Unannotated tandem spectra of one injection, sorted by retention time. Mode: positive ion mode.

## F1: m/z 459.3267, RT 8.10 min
peaks = [(101.0595, 18), (109.0969, 14), (127.1151, 17), (133.1029, 14), (203.1379, 14), (203.1829, 18), (245.2243, 13), (287.2358, 13), (439.3523, 52), (440.3431, 21), (441.3734, 20), (457.2663, 15), (457.3659, 83), (459.3240, 100)]

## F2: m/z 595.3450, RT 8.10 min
peaks = [(107.0866, 9), (109.0642, 9), (161.0838, 7), (221.1010, 8), (281.1770, 7), (327.3274, 7), (393.2469, 7), (421.2285, 8), (424.3298, 7), (539.2917, 12), (565.3337, 8), (577.5019, 9), (593.3394, 9), (595.3394, 100)]

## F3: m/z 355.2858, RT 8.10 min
peaks = [(159.1229, 34), (179.1771, 40), (187.1494, 43), (202.0903, 41), (222.0508, 100), (261.0904, 55), (272.7237, 75), (278.1937, 43), (282.7860, 15), (314.2947, 26), (331.2919, 72), (349.2785, 41)]

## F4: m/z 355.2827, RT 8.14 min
peaks = [(111.1206, 19), (149.0707, 14), (157.0508, 17), (184.1277, 15), (257.2231, 13), (295.2626, 11), (301.2130, 9), (331.2993, 44), (332.3150, 14), (333.9239, 12), (349.2947, 14), (353.2568, 10), (353.2830, 21), (355.2856, 100)]

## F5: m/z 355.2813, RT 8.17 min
peaks = [(97.0635, 86), (112.0558, 83), (127.0946, 66), (222.0215, 27), (222.1641, 32), (284.2445, 55), (301.2579, 66), (313.2981, 48), (315.2559, 68), (331.2849, 68), (331.3042, 100), (332.2886, 34), (332.3193, 83), (353.2394, 52)]

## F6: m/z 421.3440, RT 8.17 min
peaks = [(107.0897, 12), (159.1210, 11), (177.0947, 12), (177.1495, 13), (179.1394, 11), (179.1774, 11), (180.9906, 21), (203.1832, 12), (237.0463, 22), (239.1483, 16), (239.1653, 13), (270.2181, 11), (349.1574, 16), (421.3482, 100)]

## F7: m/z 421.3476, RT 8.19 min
peaks = [(123.1181, 22), (137.1386, 21), (151.0784, 30), (163.0778, 27), (180.9889, 65), (203.1850, 21), (241.2030, 22), (293.1209, 32), (310.2548, 25), (314.1993, 22), (404.3638, 21), (419.2419, 22), (419.3164, 33), (421.3536, 100)]

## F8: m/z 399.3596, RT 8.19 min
peaks = [(91.0626, 24), (107.0835, 36), (119.0884, 22), (123.1162, 26), (145.1003, 21), (152.1498, 23), (159.1127, 20), (193.2024, 21), (194.1548, 22), (213.1629, 30), (241.1857, 26), (381.3413, 42), (383.3201, 34), (399.3544, 100)]

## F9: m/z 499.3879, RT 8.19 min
peaks = [(97.1000, 71), (151.1117, 100), (261.0696, 32), (294.2181, 62), (310.3187, 39), (341.3126, 65), (397.2980, 89), (433.3934, 67), (437.3313, 28), (440.3477, 34), (459.3275, 66), (465.3843, 41), (497.3308, 83), (497.3605, 94)]

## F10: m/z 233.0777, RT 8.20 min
peaks = [(188.1484, 4), (233.0791, 100)]

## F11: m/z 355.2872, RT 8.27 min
peaks = [(109.0992, 10), (114.0843, 10), (127.1138, 9), (135.1002, 8), (179.1778, 8), (227.1052, 9), (230.1453, 8), (331.2671, 4), (331.2955, 16), (337.2975, 5), (339.3412, 6), (353.2012, 6), (353.3331, 10), (355.2820, 100)]

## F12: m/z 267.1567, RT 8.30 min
peaks = [(111.1238, 20), (249.1653, 15), (267.1533, 100)]

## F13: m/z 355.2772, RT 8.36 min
peaks = [(253.1959, 9), (277.1820, 5), (301.2835, 5), (312.3186, 27), (313.3197, 13), (314.2972, 13), (353.1613, 7), (355.2789, 100)]

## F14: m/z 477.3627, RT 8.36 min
peaks = [(95.0877, 100), (111.1189, 49), (149.0245, 63), (155.1044, 56), (163.0697, 53), (269.2401, 55), (282.1307, 58), (323.3018, 47), (339.3076, 62), (441.3803, 53), (458.3292, 55), (475.2277, 55), (475.3176, 69), (475.3505, 57)]

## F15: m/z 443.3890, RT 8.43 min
peaks = [(109.0980, 47), (137.0974, 42), (146.1811, 45), (147.1143, 54), (175.1143, 49), (175.1463, 73), (177.1566, 44), (191.1815, 44), (249.1836, 43), (316.2496, 45), (389.1725, 49), (425.3406, 42), (425.3769, 100), (426.3745, 84)]

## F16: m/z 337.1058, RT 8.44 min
peaks = [(100.0759, 3), (142.1259, 2), (149.1284, 2), (170.1506, 3), (179.1846, 2), (181.1596, 2), (184.1680, 2), (184.1891, 3), (193.1445, 2), (199.1713, 3), (321.2941, 3), (321.3221, 8), (322.3167, 3), (337.1079, 100)]

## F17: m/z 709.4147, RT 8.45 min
peaks = [(203.0297, 8), (232.1459, 7), (358.2688, 8), (365.1355, 26), (551.2693, 7), (579.2847, 8), (596.2519, 8), (652.2825, 10), (653.2523, 8), (707.3305, 17), (707.3951, 55), (707.4832, 9), (707.5338, 10), (709.4188, 100)]

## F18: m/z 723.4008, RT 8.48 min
peaks = [(390.2658, 4), (391.1187, 4), (397.0262, 3), (439.2567, 5), (465.2097, 5), (521.2683, 5), (555.2031, 6), (556.2250, 4), (611.2815, 5), (667.3472, 12), (720.4509, 3), (721.3057, 4), (721.4888, 10), (723.3913, 100)]

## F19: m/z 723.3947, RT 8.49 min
peaks = [(171.1433, 8), (245.0467, 5), (261.1078, 7), (277.1352, 6), (465.1906, 6), (509.3696, 5), (521.2584, 5), (611.2598, 7), (667.2966, 7), (667.3316, 9), (668.3365, 7), (721.4835, 10), (721.5172, 6), (723.3906, 100)]

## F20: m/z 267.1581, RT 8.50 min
peaks = [(191.1082, 100)]

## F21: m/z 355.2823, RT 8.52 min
peaks = [(111.1111, 9), (165.1476, 5), (222.0577, 10), (271.2360, 13), (272.7731, 11), (353.2547, 19), (355.2836, 100)]

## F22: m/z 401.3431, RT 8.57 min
peaks = [(175.1028, 25), (177.1624, 17), (191.1848, 31), (193.1858, 32), (219.1597, 31), (261.1102, 43), (261.1757, 30), (262.0722, 28), (275.2652, 19), (358.2933, 36), (382.3161, 24), (382.4238, 21), (399.1774, 35), (399.3070, 100)]

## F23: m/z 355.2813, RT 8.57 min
peaks = [(97.1019, 15), (127.1522, 12), (225.1575, 11), (270.2703, 5), (310.3206, 18), (312.3186, 16), (318.3293, 7), (321.2434, 12), (338.3491, 9), (355.2863, 100)]

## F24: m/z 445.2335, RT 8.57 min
peaks = [(109.0953, 16), (110.1042, 15), (111.1158, 16), (151.1154, 15), (177.1014, 15), (192.1912, 14), (206.1966, 15), (234.1753, 17), (236.1756, 15), (407.3935, 14), (428.3710, 14), (443.3353, 67), (443.3969, 21), (445.2306, 100)]

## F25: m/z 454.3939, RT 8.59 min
peaks = [(166.9850, 28), (176.1341, 28), (185.1079, 43), (198.1538, 34), (252.2172, 29), (273.1989, 39), (287.1134, 32), (354.2632, 32), (410.4514, 32), (415.3730, 29), (418.3721, 32), (436.3706, 100), (437.3543, 33), (437.4047, 64)]

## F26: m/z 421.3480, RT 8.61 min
peaks = [(149.1323, 42), (153.1576, 40), (162.9807, 44), (171.1014, 36), (180.9906, 77), (198.9997, 100), (203.1456, 50), (205.2025, 44), (215.1367, 41), (217.1595, 83), (237.0444, 33), (269.2175, 50), (283.2296, 33), (349.1744, 52)]

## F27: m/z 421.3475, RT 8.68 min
peaks = [(107.0855, 10), (121.0954, 9), (159.1212, 7), (173.1311, 15), (174.1382, 15), (175.1453, 17), (180.9754, 7), (195.0901, 7), (199.1477, 7), (217.1562, 56), (218.1701, 14), (283.1946, 7), (367.1965, 10), (421.3413, 100)]

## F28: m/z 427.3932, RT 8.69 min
peaks = [(93.0642, 38), (109.1012, 77), (123.1190, 88), (165.0879, 39), (177.1616, 100), (189.1674, 38), (191.1719, 42), (203.1814, 42), (217.1917, 78), (231.2158, 66), (273.2736, 47), (327.3056, 50), (411.3584, 40), (425.3748, 86)]

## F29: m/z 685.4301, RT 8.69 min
peaks = [(115.0794, 11), (117.0917, 48), (159.1439, 9), (175.1338, 30), (204.1512, 7), (231.1590, 11), (233.1770, 15), (245.2121, 6), (291.2141, 11), (291.7144, 6), (295.2010, 6), (349.2747, 7), (401.1154, 6), (685.4374, 100)]

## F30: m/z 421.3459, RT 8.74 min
peaks = [(85.0896, 32), (94.0789, 31), (95.0824, 31), (127.1231, 31), (175.1186, 26), (180.9875, 100), (199.1593, 28), (217.1519, 27), (218.1724, 28), (237.0529, 48), (243.2159, 26), (367.1961, 37), (419.2982, 66), (419.3421, 79)]

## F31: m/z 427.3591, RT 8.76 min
peaks = [(121.1031, 27), (124.0893, 22), (125.1370, 44), (159.1161, 22), (173.1019, 56), (181.9929, 21), (237.1577, 31), (243.1789, 34), (269.2013, 30), (408.3657, 39), (409.3460, 45), (410.3428, 53), (411.3121, 31), (411.3568, 100)]

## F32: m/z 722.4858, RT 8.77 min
peaks = [(327.0563, 16), (383.1515, 20), (439.2002, 34), (495.2675, 71), (496.2701, 28), (551.3219, 42), (552.3437, 14), (607.3842, 33), (608.4038, 19), (663.4631, 100), (664.4548, 75), (685.4017, 16), (685.4392, 36), (720.5264, 14)]

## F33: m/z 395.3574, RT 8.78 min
peaks = [(109.1039, 13), (138.0963, 15), (139.1125, 27), (147.1185, 16), (181.0819, 15), (189.1387, 18), (199.1570, 14), (211.1333, 15), (215.1780, 25), (242.2104, 17), (337.1026, 30), (393.2705, 14), (393.3601, 23), (395.3628, 100)]

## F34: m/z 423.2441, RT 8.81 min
peaks = [(180.9562, 33), (180.9906, 100), (191.1783, 20), (199.0052, 34), (201.1605, 29), (219.1741, 27), (231.1834, 21), (245.2382, 20), (311.1321, 21), (365.1495, 21), (367.1856, 46), (406.3185, 18), (421.3848, 32), (423.2477, 87)]

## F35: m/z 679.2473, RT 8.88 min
peaks = [(125.0895, 9), (175.1477, 9), (235.1459, 8), (327.0764, 8), (337.1038, 77), (338.1174, 8), (365.1378, 100), (366.1404, 20), (439.1867, 10), (495.2302, 8), (664.4497, 9), (675.4786, 9), (676.4518, 9), (677.4915, 8)]

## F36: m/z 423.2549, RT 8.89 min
peaks = [(117.0909, 25), (161.1301, 28), (162.9718, 43), (177.1131, 22), (180.9569, 33), (180.9901, 100), (185.1344, 24), (189.1610, 31), (237.0389, 37), (293.1284, 25), (311.1212, 33), (349.1647, 53), (367.1949, 43), (421.3579, 40)]

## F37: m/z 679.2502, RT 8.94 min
peaks = [(117.0934, 9), (149.0613, 10), (217.1852, 9), (239.0616, 11), (285.2229, 9), (337.1000, 49), (338.1033, 18), (365.1342, 100), (366.1410, 44), (367.1431, 14), (399.2433, 9), (399.2843, 10), (676.4820, 11), (677.4888, 32)]

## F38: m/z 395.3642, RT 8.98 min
peaks = [(123.0790, 27), (133.1001, 32), (137.1324, 26), (160.1109, 31), (163.1483, 55), (170.0942, 32), (186.1231, 43), (187.1120, 25), (211.1387, 35), (241.1998, 26), (251.1808, 26), (268.1803, 100), (294.2799, 31), (393.3192, 62)]

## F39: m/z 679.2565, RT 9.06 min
peaks = [(186.1345, 5), (197.0879, 4), (213.1898, 4), (337.1053, 32), (338.1005, 13), (344.2050, 5), (365.0784, 8), (365.1355, 100), (366.1434, 17), (378.3405, 5), (677.4042, 4), (677.4583, 12)]

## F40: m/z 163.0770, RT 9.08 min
peaks = [(105.0323, 10), (107.0486, 2), (163.0738, 100)]

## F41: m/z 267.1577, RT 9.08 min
peaks = [(166.1606, 58), (196.1478, 70), (209.1043, 81), (249.1413, 100), (265.2305, 74)]

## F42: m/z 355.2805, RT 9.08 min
peaks = [(135.0805, 9), (137.0753, 10), (147.0907, 7), (164.0603, 2), (174.1394, 7), (264.7431, 3), (335.2970, 7), (353.1895, 7), (353.2783, 5), (355.2785, 100)]

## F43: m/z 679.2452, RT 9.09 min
peaks = [(120.0647, 5), (201.1696, 5), (227.1180, 5), (278.1696, 5), (323.1322, 5), (337.0533, 6), (337.1068, 54), (338.0864, 8), (365.0621, 6), (365.1378, 100), (366.1414, 24), (367.1387, 11), (676.4108, 5), (677.5009, 6)]

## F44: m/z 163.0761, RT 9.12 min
peaks = [(105.0371, 20), (106.0081, 4), (147.0794, 14), (163.0731, 100)]

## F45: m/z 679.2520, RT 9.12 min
peaks = [(159.1427, 6), (209.1274, 7), (279.1957, 6), (337.0058, 7), (337.1034, 31), (338.1084, 16), (365.0625, 7), (365.1383, 100), (366.1441, 27), (367.1325, 6), (423.3522, 6), (677.4633, 8), (677.4979, 7), (677.5531, 13)]

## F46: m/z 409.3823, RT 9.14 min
peaks = [(95.0850, 48), (109.1038, 74), (135.0797, 44), (149.1234, 53), (161.1248, 37), (177.1598, 34), (189.1627, 100), (191.1840, 37), (215.1772, 35), (231.2088, 42), (271.2515, 38), (285.2671, 34), (299.2701, 42), (407.3628, 65)]

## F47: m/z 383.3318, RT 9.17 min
peaks = [(99.1197, 11), (109.0968, 15), (137.1340, 12), (159.1160, 10), (161.0953, 23), (185.1314, 11), (199.1348, 9), (247.2482, 10), (261.2457, 9), (265.1567, 10), (325.2926, 12), (339.3459, 13), (381.2986, 9), (383.3274, 100)]

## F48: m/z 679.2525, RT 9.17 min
peaks = [(153.0947, 5), (183.1006, 7), (233.1719, 6), (337.1017, 47), (338.1119, 6), (338.1402, 5), (364.2783, 6), (365.1361, 100), (366.1447, 38), (367.1131, 6), (495.2633, 8), (677.4752, 5), (677.5100, 5), (677.5505, 10)]

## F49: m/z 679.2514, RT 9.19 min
peaks = [(162.0266, 5), (172.1125, 4), (187.0902, 5), (244.1050, 4), (283.2613, 5), (284.2829, 5), (337.0580, 10), (337.1039, 46), (338.1050, 5), (365.1340, 100), (366.1175, 14), (366.1459, 13), (367.1354, 7), (677.4849, 12)]

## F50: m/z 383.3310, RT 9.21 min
peaks = [(131.0796, 6), (145.1104, 11), (171.1107, 10), (247.2397, 16), (271.2443, 11), (309.2705, 11), (313.1702, 14), (325.2939, 15), (327.2847, 16), (331.3460, 14), (338.3398, 15), (381.2112, 12), (381.3321, 18), (383.3326, 100)]

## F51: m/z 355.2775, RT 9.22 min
peaks = [(77.0463, 7), (81.0678, 10), (219.2138, 12), (334.3071, 5), (355.2752, 100)]

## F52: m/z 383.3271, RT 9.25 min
peaks = [(131.0806, 5), (158.0987, 6), (173.1214, 5), (207.2045, 6), (225.1595, 9), (229.1705, 4), (231.2099, 5), (262.1471, 7), (295.1945, 4), (338.3429, 7), (363.2066, 8), (363.2689, 8), (381.3546, 4), (383.3293, 100)]

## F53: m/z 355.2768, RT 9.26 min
peaks = [(114.0938, 81), (284.3006, 100), (317.2187, 42), (353.1453, 91), (353.3617, 56)]

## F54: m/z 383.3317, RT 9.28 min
peaks = [(145.0357, 8), (175.1176, 5), (179.1864, 5), (197.1205, 6), (199.1171, 4), (201.1693, 8), (358.7921, 2), (365.2376, 6), (365.2623, 5), (381.1396, 4), (381.2587, 4), (383.3341, 100)]

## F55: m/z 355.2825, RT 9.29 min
peaks = [(233.1010, 9), (259.2094, 20), (355.2789, 100)]

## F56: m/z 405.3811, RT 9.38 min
peaks = [(93.0687, 21), (125.1329, 26), (163.0677, 74), (179.0700, 18), (223.0997, 26), (229.2032, 23), (233.0795, 27), (238.1938, 28), (241.1894, 21), (293.2444, 17), (307.2406, 18), (337.1151, 56), (344.1489, 25), (405.3773, 100)]

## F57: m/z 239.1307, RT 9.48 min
peaks = [(105.0384, 15), (107.0765, 18), (163.0780, 100), (164.0695, 16)]

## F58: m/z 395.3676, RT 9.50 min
peaks = [(80.9489, 31), (91.0557, 18), (107.0905, 20), (133.0995, 29), (145.1109, 21), (151.1022, 19), (241.1982, 17), (253.2222, 21), (337.0229, 20), (337.1075, 81), (377.1886, 28), (377.3336, 24), (393.2322, 27), (395.3701, 100)]

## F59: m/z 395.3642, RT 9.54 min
peaks = [(99.1216, 28), (120.0855, 22), (121.0880, 29), (127.1446, 23), (133.0919, 34), (163.1480, 29), (171.1171, 25), (177.1341, 30), (179.1805, 27), (213.1645, 26), (275.2809, 24), (293.2988, 27), (337.1077, 91), (395.3594, 100)]

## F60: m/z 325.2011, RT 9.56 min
peaks = [(85.0942, 100), (119.8514, 47), (171.0978, 57), (183.0856, 59), (183.1073, 75), (233.1708, 64), (247.3130, 84), (253.1453, 59), (269.1396, 33)]

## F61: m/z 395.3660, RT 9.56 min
peaks = [(147.1013, 25), (159.1137, 41), (161.1363, 33), (171.1031, 31), (215.1840, 23), (247.2278, 19), (336.2460, 37), (337.0978, 100), (338.1048, 40), (375.2578, 31), (377.3326, 18), (393.2279, 20), (393.2651, 37), (393.3519, 34)]

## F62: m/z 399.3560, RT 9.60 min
peaks = [(93.0727, 61), (95.0761, 100), (97.0856, 76), (162.1226, 47), (162.1432, 56), (175.1458, 56), (177.1283, 94), (187.1569, 58), (205.1625, 52), (255.2184, 56), (290.2943, 57), (397.2944, 49), (397.3517, 49), (397.3887, 91)]

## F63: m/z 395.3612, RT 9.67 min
peaks = [(145.0979, 11), (161.0754, 24), (175.1498, 15), (189.0934, 28), (195.1287, 19), (289.2922, 18), (313.2966, 15), (325.1981, 14), (337.0674, 18), (337.1052, 28), (338.1199, 12), (378.3394, 18), (393.2878, 14), (395.3628, 100)]

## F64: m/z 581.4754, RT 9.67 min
peaks = [(228.1712, 8), (262.2537, 9), (267.1638, 14), (277.1008, 7), (280.2608, 6), (338.1048, 5), (395.3560, 5), (407.3664, 6), (410.2903, 5), (411.3569, 5), (435.2045, 8), (562.4930, 20), (563.5175, 7), (581.4695, 100)]

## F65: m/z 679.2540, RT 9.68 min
peaks = [(283.2686, 7), (337.0363, 6), (337.1038, 44), (338.1072, 15), (365.1357, 100), (366.1364, 21), (676.6010, 5)]

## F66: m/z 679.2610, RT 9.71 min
peaks = [(193.1564, 5), (251.1346, 4), (283.2609, 27), (337.0345, 6), (337.1053, 61), (338.0869, 6), (338.1126, 14), (365.0756, 11), (365.1353, 100), (366.1378, 19), (367.1370, 5), (676.5547, 7), (676.6038, 6), (677.6022, 7)]

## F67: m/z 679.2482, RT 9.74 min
peaks = [(227.2019, 5), (283.2196, 6), (283.2618, 12), (337.0504, 11), (337.1042, 50), (338.1078, 19), (365.0646, 7), (365.1336, 100), (365.2670, 5), (366.1390, 37), (367.1330, 5), (448.2368, 6), (677.5610, 6), (677.5919, 5)]

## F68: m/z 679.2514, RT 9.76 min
peaks = [(227.1989, 9), (271.1194, 5), (283.2627, 11), (337.0772, 20), (337.1091, 57), (338.1076, 14), (365.0240, 5), (365.1408, 100), (365.2090, 9), (366.1412, 21), (399.1186, 5), (582.4536, 6), (676.5459, 5), (676.5950, 10)]

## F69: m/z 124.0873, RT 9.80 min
peaks = [(124.0596, 24), (124.0872, 100), (124.1404, 3)]

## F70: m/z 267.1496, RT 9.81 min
peaks = [(181.0828, 100), (187.0816, 81)]

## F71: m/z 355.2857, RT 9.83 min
peaks = [(109.0734, 12), (222.0555, 10), (355.2824, 100)]

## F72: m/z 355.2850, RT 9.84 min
peaks = [(250.1207, 12), (255.0713, 9), (353.2644, 10), (355.2843, 100)]

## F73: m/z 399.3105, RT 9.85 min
peaks = [(97.1045, 30), (119.0797, 80), (147.1187, 100), (159.0761, 86), (257.1306, 69), (261.1048, 99), (271.2264, 61), (285.2726, 53), (337.1154, 49), (338.3406, 21), (397.3309, 69), (397.3736, 51)]

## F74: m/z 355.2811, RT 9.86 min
peaks = [(151.0736, 14), (350.9339, 5), (353.1837, 10), (353.2738, 13), (355.2849, 100)]

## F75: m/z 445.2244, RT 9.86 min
peaks = [(132.1051, 21), (234.0845, 30), (239.1701, 15), (259.0210, 18), (277.0314, 31), (299.2610, 16), (315.0833, 17), (315.1085, 18), (389.1586, 45), (390.1880, 18), (443.2580, 20), (443.3210, 100)]

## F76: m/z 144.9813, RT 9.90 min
peaks = [(103.9377, 17), (121.9448, 16), (121.9660, 100), (127.1177, 17), (131.9576, 17)]

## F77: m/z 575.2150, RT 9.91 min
peaks = [(191.1337, 14), (233.0428, 10), (243.0895, 15), (259.1388, 11), (261.1097, 81), (261.1949, 7), (337.0322, 8), (337.1031, 100), (338.1141, 27), (365.0833, 14), (365.1420, 63), (366.1505, 20), (433.9392, 11), (572.4675, 10)]

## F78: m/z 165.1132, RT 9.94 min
peaks = [(107.0302, 94), (123.0761, 61), (124.0709, 53), (124.0864, 50), (148.0860, 100)]

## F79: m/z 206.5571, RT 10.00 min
peaks = [(84.9512, 6), (97.9575, 6), (105.0355, 100), (106.0398, 19), (128.9654, 9), (143.9894, 6), (144.0044, 6), (162.0090, 15), (163.0801, 6), (182.9876, 9), (183.9691, 6), (185.0276, 8), (197.0178, 11), (200.9818, 8)]

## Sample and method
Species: Homo sapiens
Instrument: maXis
Preparation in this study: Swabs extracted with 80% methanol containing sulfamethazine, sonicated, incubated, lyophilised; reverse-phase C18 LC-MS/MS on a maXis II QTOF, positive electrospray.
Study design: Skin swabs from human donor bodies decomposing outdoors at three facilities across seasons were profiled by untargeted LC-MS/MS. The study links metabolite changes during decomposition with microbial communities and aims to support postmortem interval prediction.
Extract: 80% methanol
Method: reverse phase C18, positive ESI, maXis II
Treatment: decomposition of donor body outdoors
Clinical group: deceased
Material: skin swab
Project: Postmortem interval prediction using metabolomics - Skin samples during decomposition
